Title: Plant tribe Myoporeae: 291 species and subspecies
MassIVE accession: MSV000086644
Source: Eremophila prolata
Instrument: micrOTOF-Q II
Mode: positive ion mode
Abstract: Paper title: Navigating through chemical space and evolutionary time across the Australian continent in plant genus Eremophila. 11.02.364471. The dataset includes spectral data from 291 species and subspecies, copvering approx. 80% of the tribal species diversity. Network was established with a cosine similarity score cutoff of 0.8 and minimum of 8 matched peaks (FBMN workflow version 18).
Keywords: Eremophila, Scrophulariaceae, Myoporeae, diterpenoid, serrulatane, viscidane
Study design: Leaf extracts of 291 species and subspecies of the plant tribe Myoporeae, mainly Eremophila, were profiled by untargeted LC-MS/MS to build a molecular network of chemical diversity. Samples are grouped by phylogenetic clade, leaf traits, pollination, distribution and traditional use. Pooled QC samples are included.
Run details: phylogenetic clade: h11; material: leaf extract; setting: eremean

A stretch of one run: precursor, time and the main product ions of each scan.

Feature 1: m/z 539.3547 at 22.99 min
137.1325/100
205.1945/68
81.0702/45
385.2370/14
138.1363/14
206.1974/12
181.0508/10
149.1318/8
109.1025/5
82.0740/4
123.1160/4
95.0857/4
67.0588/3

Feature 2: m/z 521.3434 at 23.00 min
137.1321/100
81.0703/62
205.1956/61
181.0474/16
123.1177/16
163.0387/13
138.1356/13
149.1318/12
206.2009/12
385.2419/7
95.0868/7
182.0524/5
109.1021/5
135.1146/4
79.0587/4
150.1382/4
82.0720/3
205.0472/3

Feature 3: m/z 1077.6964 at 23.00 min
539.3734/100
521.3618/93
522.3704/34
540.3691/30
317.1752/25
137.1337/19
385.2531/11
633.3414/11
386.2343/8
205.2018/7
634.3339/7
539.5103/7
541.3771/6
539.5978/6
318.1735/6
523.3531/5
521.5331/4
138.1322/4

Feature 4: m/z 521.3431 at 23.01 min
137.1316/100
81.0692/62
205.1961/49
149.1312/18
138.1359/17
181.0479/15
206.1985/13
123.1160/11
163.0390/9
109.0991/8
95.0863/7
385.2309/5
110.1070/4
82.0718/4

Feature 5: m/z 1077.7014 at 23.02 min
539.3690/100
521.3591/70
522.3609/32
540.3698/21
385.2357/19
633.3452/16
317.1826/14
137.1348/13
318.1781/13
634.3269/7
541.3726/6
843.4498/5
523.3860/5
205.1930/4
635.3680/4
386.2375/4

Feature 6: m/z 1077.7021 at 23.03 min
539.3684/100
521.3624/92
317.1726/44
522.3645/39
540.3680/35
385.2403/28
633.3359/24
137.1342/14
541.3720/8
428.4384/8
634.3401/8
318.1761/7
521.4985/6
523.3725/6
205.1931/6
836.6198/6
541.4364/6
386.2560/5

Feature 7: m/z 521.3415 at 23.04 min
137.1323/100
81.0700/77
205.1954/73
149.1348/19
123.1131/17
138.1378/15
206.2005/12
95.0847/11
181.0508/11
163.0397/11
109.1019/10
385.2364/5
97.0963/4
386.2630/4
82.0707/4
177.1622/4
96.0878/3
343.1921/3

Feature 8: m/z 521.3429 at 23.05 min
137.1337/100
81.0693/73
205.1929/63
206.1978/20
149.1296/16
123.1167/11
138.1347/10
181.0479/10
109.1005/9
163.0389/9
150.1325/6
95.0870/6
385.2386/5
135.1185/5
286.9844/4
121.1041/4

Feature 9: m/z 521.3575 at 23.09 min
137.1322/100
205.1947/58
81.0694/51
181.0493/24
206.1939/18
149.1316/14
123.1171/10
138.1369/9
109.1060/8
95.0848/7
385.2338/7
135.1170/7
145.0266/5
163.0371/5
82.0735/4
97.1018/4
150.1380/4

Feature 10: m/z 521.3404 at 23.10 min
137.1317/100
205.1950/60
81.0698/48
181.0497/20
149.1311/16
95.0850/14
163.0362/14
206.1982/12
123.1158/9
385.2415/9
135.1192/7
138.1523/5
233.0691/4
109.1022/3
97.1032/3

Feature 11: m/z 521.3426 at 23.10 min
137.1319/100
205.1966/54
81.0694/34
138.1351/22
181.0481/18
149.1324/15
163.0374/13
95.0846/12
206.2006/8
109.1039/8
123.1153/8
135.1164/7
385.2372/6

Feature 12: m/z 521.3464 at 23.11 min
137.1317/100
205.1943/72
81.0706/46
149.1318/16
181.0503/13
95.0850/11
163.0395/11
123.1172/10
206.1955/10
109.0975/6
138.1550/6
135.1145/5
138.1353/5
385.2614/3

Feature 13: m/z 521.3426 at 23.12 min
137.1326/100
205.1936/52
81.0684/41
149.1317/13
123.1169/12
163.0373/11
206.1973/10
181.0493/9
138.1366/9
109.0999/8
95.0849/7
385.2308/5
135.1173/4

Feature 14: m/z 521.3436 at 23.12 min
137.1327/100
205.1935/69
81.0695/42
181.0496/18
149.1332/14
95.0858/13
138.1369/13
123.1147/12
109.0993/9
206.1997/8
163.0383/8
385.2316/6
97.1012/6
135.1163/5
138.1753/4
136.1211/3
233.0801/3

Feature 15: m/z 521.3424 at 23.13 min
137.1325/100
205.1942/70
81.0699/40
181.0492/18
138.1353/15
163.0381/14
149.1319/14
206.1952/12
123.1159/9
135.1166/8
109.0981/7
385.2359/6
95.0873/6
82.0770/5
96.0868/4
233.0800/3
182.0490/3

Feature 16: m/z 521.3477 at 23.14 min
137.1322/100
205.1941/61
81.0702/33
181.0475/20
149.1321/13
163.0379/12
138.1378/12
123.1140/10
206.1958/9
95.0865/8
109.1020/6
385.2381/4
121.1000/4
135.1134/3
82.0722/3
233.0808/3

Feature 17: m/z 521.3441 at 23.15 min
137.1334/100
205.1948/65
81.0701/33
181.0481/18
95.0857/16
149.1329/16
163.0409/15
138.1337/13
123.1182/10
109.1028/9
206.1987/8
82.0747/4
385.2410/4
182.0513/4
150.1353/3
163.1386/3

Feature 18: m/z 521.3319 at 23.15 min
137.1320/100
205.1950/54
81.0697/42
181.0484/16
149.1311/15
206.1980/12
163.0392/11
95.0853/10
123.1171/10
138.1339/8
109.1009/6
385.2299/6
386.2444/3
135.1183/3

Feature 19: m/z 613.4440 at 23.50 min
335.2554/100
595.4601/61
337.2714/59
261.2215/46
259.2057/41
95.0839/37
173.1327/33
135.1179/29
109.1029/28
123.1210/26
145.0952/25
133.0995/25
175.1419/24
81.0705/23
67.0525/22
333.2429/22
93.0689/21
338.2818/20

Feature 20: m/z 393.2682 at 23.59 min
376.2580/100
377.2644/37
378.2771/6

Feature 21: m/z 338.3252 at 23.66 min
83.0850/100
69.0697/74
97.1013/57
95.0855/51
81.0690/43
71.0848/41
121.1001/39
135.1178/38
114.0924/36
100.0758/29
97.0661/28
109.0998/26
111.1154/26
85.0988/26
93.0701/25
111.0808/25
125.0973/22
149.1322/21

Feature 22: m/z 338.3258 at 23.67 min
83.0855/100
69.0698/70
97.1009/70
81.0695/41
71.0852/40
114.0911/37
111.1165/34
95.0855/32
100.0754/28
86.0604/28
109.1017/27
111.0820/24
85.1017/24
121.1016/24
97.0647/23
125.0958/21
135.1179/21
128.1081/17

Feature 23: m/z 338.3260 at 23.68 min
83.0853/100
97.1021/84
69.0696/64
95.0862/50
100.0754/48
71.0854/43
114.0904/40
81.0695/38
111.1160/38
109.1013/33
111.0806/32
121.1015/32
135.1165/30
86.0597/23
128.1066/23
97.0646/23
107.0868/22
85.1011/22

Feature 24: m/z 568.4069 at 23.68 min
338.2598/100
476.3624/72
145.0997/71
187.1447/56
121.1008/54
119.0857/52
175.1477/52
159.1176/45
133.1012/44
209.1328/43
157.0999/43
430.3193/43
107.0838/39
173.1326/38
477.3734/34
149.0957/33
211.1464/33
197.1314/32

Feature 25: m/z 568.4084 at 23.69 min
338.2573/100
145.1015/78
119.0850/73
476.3633/71
430.3214/60
171.1132/59
133.1010/58
173.1333/51
175.1467/45
157.1013/39
159.1167/34
197.1360/32
191.1443/32
121.1006/32
339.2646/31
135.1175/31
185.1352/30
199.1538/28

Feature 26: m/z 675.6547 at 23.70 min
338.3427/100
339.3431/24
321.3163/10
322.3261/4
340.3385/3

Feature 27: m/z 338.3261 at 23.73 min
83.0858/100
97.1010/93
69.0697/79
95.0857/51
71.0847/43
81.0698/42
114.0912/41
111.1162/40
85.1009/36
100.0763/35
109.1012/34
97.0647/31
135.1174/30
111.0800/27
121.1012/27
128.1073/23
149.1328/20
107.0854/19

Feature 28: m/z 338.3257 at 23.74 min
83.0857/100
97.1010/86
69.0697/71
95.0860/48
81.0700/42
111.1165/42
100.0759/38
114.0909/37
71.0858/33
109.1012/31
121.1006/30
135.1180/30
111.0804/28
97.0648/27
128.1067/25
85.1005/23
107.0843/23
125.0961/21

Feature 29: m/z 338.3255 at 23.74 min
83.0853/100
69.0700/70
97.1013/68
95.0860/41
100.0759/35
81.0700/34
114.0918/34
71.0854/33
111.1173/32
109.0997/29
121.1009/27
85.1013/25
135.1170/25
97.0645/24
111.0806/22
128.1069/21
149.1324/21
93.0695/21

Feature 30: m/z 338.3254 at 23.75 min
83.0856/100
97.1011/75
69.0696/70
95.0855/49
111.1166/45
100.0765/41
71.0854/38
121.1009/38
81.0690/36
114.0913/35
109.1006/34
128.1073/31
111.0798/30
135.1162/30
85.1012/28
97.0654/26
93.0690/25
107.0855/21
